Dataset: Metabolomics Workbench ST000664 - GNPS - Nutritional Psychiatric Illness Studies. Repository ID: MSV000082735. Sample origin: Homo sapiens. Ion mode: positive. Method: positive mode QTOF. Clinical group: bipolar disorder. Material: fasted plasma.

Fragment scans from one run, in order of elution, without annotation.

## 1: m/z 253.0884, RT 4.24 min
59.0631 46
88.9375 3
114.9546 4
116.9686 74
134.9795 6
152.9895 2
195.0361 100
253.0912 11

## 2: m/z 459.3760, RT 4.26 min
59.0631 100
88.0766 5
101.1148 4
116.9702 3
362.3417 4
371.1826 8
441.3280 6
442.3470 4
459.3770 90

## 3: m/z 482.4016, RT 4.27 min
59.0612 6
89.0585 7
133.0837 13
177.1125 3
221.1373 4
225.0589 2
239.1387 2
283.1755 45
288.2545 2
323.2212 2
390.2401 2
422.3621 2
423.3050 10
441.3132 2
447.3643 2
465.3706 20
465.3901 10
465.4154 3
465.4392 3
482.3991 100

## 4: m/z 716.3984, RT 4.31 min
119.0851 20
129.0598 2
133.0662 5
245.1038 3
253.1232 4
285.1708 4
413.2112 3
417.2340 6
419.1814 4
431.2262 16
479.1903 2
497.2017 7
533.2030 2
563.2824 12
565.2965 39
565.3359 4
573.3993 3
699.3675 100
699.5247 4
716.3961 74

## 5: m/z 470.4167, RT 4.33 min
100.1129 49
284.1622 4
351.2605 100
369.2601 21
410.3030 15
435.3136 18
435.3426 23
470.4177 61

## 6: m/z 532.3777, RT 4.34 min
83.0562 5
127.1142 8
129.0542 5
156.1387 15
174.1503 36
195.0361 34
245.1729 5
325.3078 7
338.2470 5
338.3429 6
341.3151 7
352.2526 5
353.3023 5
371.2791 100
435.3784 5
472.2930 13
472.3230 6
497.3503 6
497.3809 20
514.4527 39
515.3948 32
515.4185 7

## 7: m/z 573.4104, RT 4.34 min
59.0633 90
119.0870 10
161.1352 26
195.0352 59
237.0737 22
305.1635 12
323.2416 4
383.2405 9
411.0443 24
425.2269 5
467.2679 5
513.3069 100
513.3326 18
537.4225 39
538.4077 46
538.4316 9

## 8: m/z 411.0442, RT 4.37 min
149.0236 4
150.0270 3
217.0179 100
232.9793 5
293.0004 6
351.0443 2
351.2552 22
369.2716 3
394.2271 2
411.0446 18

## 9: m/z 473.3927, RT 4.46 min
59.0631 100
116.9674 3
195.0381 12
237.0817 4
279.0938 8
413.3251 2
473.3920 80

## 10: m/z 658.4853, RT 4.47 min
113.0966 2
141.0911 3
357.2598 3
371.2799 5
385.2596 2
459.2747 4
483.3665 39
497.3442 100
511.3601 31
515.3872 3
598.4160 6
641.4568 26
658.4904 76

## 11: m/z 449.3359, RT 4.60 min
59.0642 35
111.0910 18
197.0430 3
449.3385 100

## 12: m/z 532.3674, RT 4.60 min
116.9681 11
195.0355 100
532.3709 5

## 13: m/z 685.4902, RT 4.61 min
59.0637 11
121.0982 2
135.1191 7
184.0757 8
195.0351 7
240.2305 2
247.2376 1
251.2404 2
303.3027 29
321.3122 27
338.3389 59
341.0193 7
348.3072 4
356.0675 4
356.0928 7
360.3132 3
430.0838 13
644.2836 3
644.3067 11
668.4369 2
685.4992 100

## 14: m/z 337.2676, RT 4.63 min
59.0642 36
143.0876 2
143.1197 2
174.9250 6
174.9409 3
195.0396 5
201.0457 25
214.9525 5
216.9768 9
277.0244 11
279.0921 100
302.2129 5
319.2696 3

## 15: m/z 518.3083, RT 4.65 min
100.1152 3
180.9779 25
198.9912 3
359.1820 3
360.3237 72
458.2653 2
458.2863 2
458.3022 8
483.3560 4
483.3902 4
501.2485 2
501.3054 3
518.3118 100

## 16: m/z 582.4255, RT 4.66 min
69.0359 2
129.0540 10
147.0655 5
195.0354 4
267.2683 9
360.3276 4
371.0566 4
413.3257 79
416.2802 2
431.3365 100
522.2563 2
546.4948 2
547.3979 8
565.4083 82
582.4196 5

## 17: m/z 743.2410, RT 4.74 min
59.0638 14
195.0370 1
681.2176 1
699.2712 1
740.9041 3
743.2424 100

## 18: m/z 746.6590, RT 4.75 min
184.0720 2
360.3224 43
409.3271 100
746.6531 18

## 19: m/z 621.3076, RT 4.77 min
213.1635 1
215.1425 3
223.0520 11
241.0616 1
241.1943 1
243.1749 1
271.2056 8
279.1144 11
297.1250 2
335.1764 11
377.0908 1
397.0593 4
433.1520 4
453.1211 18
509.1825 54
565.2445 34
619.3189 1
621.3052 100

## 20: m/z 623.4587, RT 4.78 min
223.0523 15
224.0538 12
225.0581 5
271.2068 7
272.2099 8
273.2124 6
279.1145 10
280.1182 13
281.1228 8
335.1766 7
336.1793 11
337.1841 10
398.0661 5
399.0649 4
453.1211 6
454.1250 19
455.1263 24
509.1844 9
510.1861 56
511.1897 100
566.2480 19
567.2485 89

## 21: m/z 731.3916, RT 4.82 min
111.0930 73
184.0741 10
414.2981 3
539.3442 1
643.2957 2
673.5272 2
713.4839 8
713.5491 2
731.3904 100

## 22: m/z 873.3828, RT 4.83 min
59.0637 8
195.0366 30
253.0894 84
679.3598 100
815.3419 5
873.3842 8

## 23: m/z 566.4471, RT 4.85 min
86.0972 1
104.1082 5
125.0014 1
184.0726 3
215.1422 1
223.0510 2
224.0548 1
272.2128 1
279.1152 1
280.1188 1
336.1819 1
398.0648 1
413.3248 1
414.3251 2
432.3394 1
453.1254 1
454.1194 3
509.1743 1
509.1901 1
510.1865 12
564.6214 1
566.4506 100

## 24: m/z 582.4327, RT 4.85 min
69.0364 3
111.0445 2
129.0545 11
147.0658 6
267.2674 8
413.3253 100
431.3327 100
547.3940 7
565.2479 3
565.4044 87
582.4362 15

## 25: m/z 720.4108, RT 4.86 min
83.0885 1
100.1132 11
184.0735 7
185.0769 1
509.1824 1
565.2460 1
621.3044 8
660.2535 1
702.5649 1
720.4113 100

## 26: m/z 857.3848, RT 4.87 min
116.9679 3
195.0355 25
237.0826 100
719.2760 3
857.3879 24

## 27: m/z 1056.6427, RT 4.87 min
419.3121 3
509.1860 5
565.2460 8
621.3066 100
638.3322 34
1056.6371 11

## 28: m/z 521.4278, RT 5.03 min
59.0636 35
147.0217 2
195.0397 5
210.9902 1
229.0060 1
305.0390 3
322.1475 1
335.1715 1
349.3393 1
361.0948 4
417.1560 18
441.3907 3
521.4271 100

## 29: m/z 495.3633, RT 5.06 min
59.0638 7
125.0594 8
153.0545 23
284.2679 2
301.1541 2
381.3277 3
391.3557 5
413.2642 7
419.3477 100
436.3029 3
461.3629 15

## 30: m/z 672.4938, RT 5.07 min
133.0917 2
141.0918 11
371.2746 13
385.2580 3
459.2822 7
467.3603 2
497.3817 68
511.3630 100
511.4005 4
515.3959 6
587.3954 3
613.4539 2
619.5131 4
637.5327 4
655.2799 2
655.4761 25
672.5016 84

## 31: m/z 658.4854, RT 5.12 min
127.0768 2
141.0903 12
184.0698 2
195.0356 9
196.0353 1
357.2646 17
371.2785 18
459.2866 4
483.3650 64
497.3420 41
497.3805 6
501.3782 10
511.3582 16
565.2482 2
598.4186 2
623.4626 4
641.4565 20
658.4855 100

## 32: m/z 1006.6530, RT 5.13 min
377.1969 1
415.1638 1
469.1813 1
471.2397 2
487.1874 2
543.2548 3
599.3200 4
635.2397 6
653.2555 10
675.3422 2
691.2991 2
709.3226 10
711.4601 2
731.4093 2
747.3642 5
765.3765 13
803.4363 4
821.4393 13
877.5114 5
899.5953 2
915.5410 1
1006.6528 100

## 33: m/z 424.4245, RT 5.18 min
59.0639 100
239.1484 8
366.3748 3
407.2597 6
407.3278 7
424.4231 77

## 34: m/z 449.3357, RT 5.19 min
59.0641 100
61.0834 4
195.0350 28
197.0356 12
253.0873 15
431.3936 10

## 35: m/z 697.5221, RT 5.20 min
146.9823 1
514.4558 24
638.4473 37
697.5204 100

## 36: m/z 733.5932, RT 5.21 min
184.0734 32
675.5379 100
733.5861 13

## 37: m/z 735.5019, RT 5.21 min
184.0731 28
185.0763 8
186.0748 5
514.4553 3
676.5427 14
677.5435 100
697.5219 6
705.5013 4
735.4963 19

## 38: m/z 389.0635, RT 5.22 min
116.9687 25
134.9788 4
152.9901 2
195.0361 100
371.0519 19
389.0622 8

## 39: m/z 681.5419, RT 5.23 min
59.0649 4
280.2588 2
331.1391 3
431.7579 2
433.1388 2
433.1605 3
468.4740 6
492.4848 4
498.4821 17
583.2663 7
621.3098 5
622.4709 39
639.3127 4
639.3423 8
639.3701 1
664.4387 7
681.5476 100

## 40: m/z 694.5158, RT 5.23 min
252.2275 1
280.2612 1
327.2826 1
346.0003 1
348.2419 1
419.2462 1
448.7806 3
458.4110 2
458.4241 2
474.4628 9
492.4764 7
579.5330 20
602.9710 2
628.4060 2
654.3932 1
654.4178 4
664.9742 7
677.4344 1
694.5131 100

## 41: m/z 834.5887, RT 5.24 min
236.2369 18
254.2485 2
264.2691 12
462.4597 2
474.4657 11
492.4743 88
510.4846 15
654.5290 5
774.5113 6
816.5760 100
834.5875 87

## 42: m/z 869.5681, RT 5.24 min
184.0728 21
675.5374 100
869.5651 12

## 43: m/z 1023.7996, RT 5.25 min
147.8415 2
184.0758 23
514.4668 17
518.4880 4
519.4766 5
519.5056 8
638.4337 3
638.4537 22
675.4987 2
675.5388 87
676.5494 2
697.5193 100
698.5457 4
843.5764 5
919.4700 4
963.4722 10
1005.6331 4
1005.6555 3
1006.4757 24
1006.6246 5
1023.7981 36

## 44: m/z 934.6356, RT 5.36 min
415.1747 7
471.2362 10
527.2986 15
563.2222 4
581.2353 9
583.3611 3
619.2872 5
637.2981 13
639.4238 4
675.3508 8
693.3623 19
731.4134 13
749.4240 28
787.4741 3
805.4847 9
843.5367 2
861.5497 3
899.6027 2
917.6113 1
934.6374 100

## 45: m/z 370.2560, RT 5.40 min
79.0561 1
86.0984 2
93.0700 1
104.1075 1
118.9201 4
136.9323 3
162.9468 26
166.0620 1
180.9568 4
184.0719 3
222.0216 6
239.1423 2
240.0309 2
247.2478 1
262.2516 19
263.2461 1
264.2675 2
331.7084 2
353.2624 1
355.2501 1
361.2514 30
370.2570 100

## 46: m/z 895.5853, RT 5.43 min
184.0733 18
701.5560 100
895.5867 17

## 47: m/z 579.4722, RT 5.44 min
59.0624 22
59.0760 4
162.1380 3
177.0945 3
195.0411 2
324.3184 3
385.3737 2
403.3589 6
429.3661 3
429.3772 7
445.3700 31
503.3830 13
521.4135 16
521.4424 2
525.4594 5
526.4579 4
526.4840 6
543.4760 5
544.4838 21
561.4800 7
562.4841 4
579.4672 100

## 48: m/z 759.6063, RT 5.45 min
184.0736 35
701.5540 100

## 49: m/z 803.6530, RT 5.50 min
184.0731 24
185.0767 1
429.3607 1
501.4616 1
744.4300 1
785.5927 2
785.6198 1
800.9980 1
801.0870 1
803.6542 100

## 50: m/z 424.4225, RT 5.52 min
59.0628 100
133.0877 4
149.0224 4
222.0153 2
239.1469 4
355.2566 4
364.2587 11
364.7645 3
424.4275 39

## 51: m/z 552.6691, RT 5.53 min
59.0626 28
470.3583 8
499.4640 4
517.4568 9
517.4777 2
517.4938 6
552.6716 100

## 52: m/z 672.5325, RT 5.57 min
119.0868 18
141.1063 5
236.2361 34
264.2686 31
341.2989 11
371.2741 8
381.2251 6
474.4488 10
474.4703 18
476.4808 7
492.4789 53
497.3592 11
497.3874 23
511.3587 19
619.5103 6
637.5395 53
654.4929 8
654.5254 100
655.4218 8
655.4515 91
655.5629 6
672.5362 48

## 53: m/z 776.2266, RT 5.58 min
184.0735 23
185.0767 5
207.0340 3
223.0636 7
266.9996 6
281.0498 15
297.0825 7
341.0170 15
355.0705 42
371.1007 39
389.1057 3
415.0489 2
429.0874 23
445.1216 20
503.1077 14
519.1439 4
593.4537 4
717.4255 2
717.4494 2
741.1941 16
774.0591 1
776.2303 100

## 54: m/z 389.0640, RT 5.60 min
116.9687 29
134.9794 4
195.0368 100
371.0575 18
389.0668 6

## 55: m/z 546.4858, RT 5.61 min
83.0877 5
100.1126 100
313.2632 5
313.2837 3
511.4255 44

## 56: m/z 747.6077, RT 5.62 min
184.0732 36
689.5547 100
747.5980 37

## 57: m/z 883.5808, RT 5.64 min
184.0731 16
437.3582 15
469.3281 21
469.3608 39
689.5523 100
883.5844 25

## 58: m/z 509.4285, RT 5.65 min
59.0629 40
134.0657 2
165.0920 6
177.0980 8
205.1180 9
409.3432 12
451.3765 38
451.4082 6
474.3624 28
474.3862 16
492.3060 10
492.3498 3
509.4293 100

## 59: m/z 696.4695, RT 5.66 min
119.0862 13
133.0649 7
279.1230 2
411.3177 5
513.5117 4
545.3793 4
545.4003 4
581.5393 7
637.4729 8
637.4993 3
679.4511 100
696.4709 59

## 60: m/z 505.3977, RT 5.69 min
59.0630 83
427.0099 3
429.3506 3
445.3726 3
505.3960 100

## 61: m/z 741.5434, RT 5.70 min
184.0711 4
502.3228 1
547.4670 2
558.4820 19
569.4526 1
682.4730 26
693.4300 2
693.4682 1
730.5229 8
730.5514 4
731.5361 1
741.5448 100

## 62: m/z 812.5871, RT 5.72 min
184.0735 14
627.5283 11
752.5242 2
754.5331 100
812.5766 41

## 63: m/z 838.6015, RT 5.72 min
184.0731 10
578.5154 11
694.4440 2
753.5191 10
780.5493 100
838.6047 26
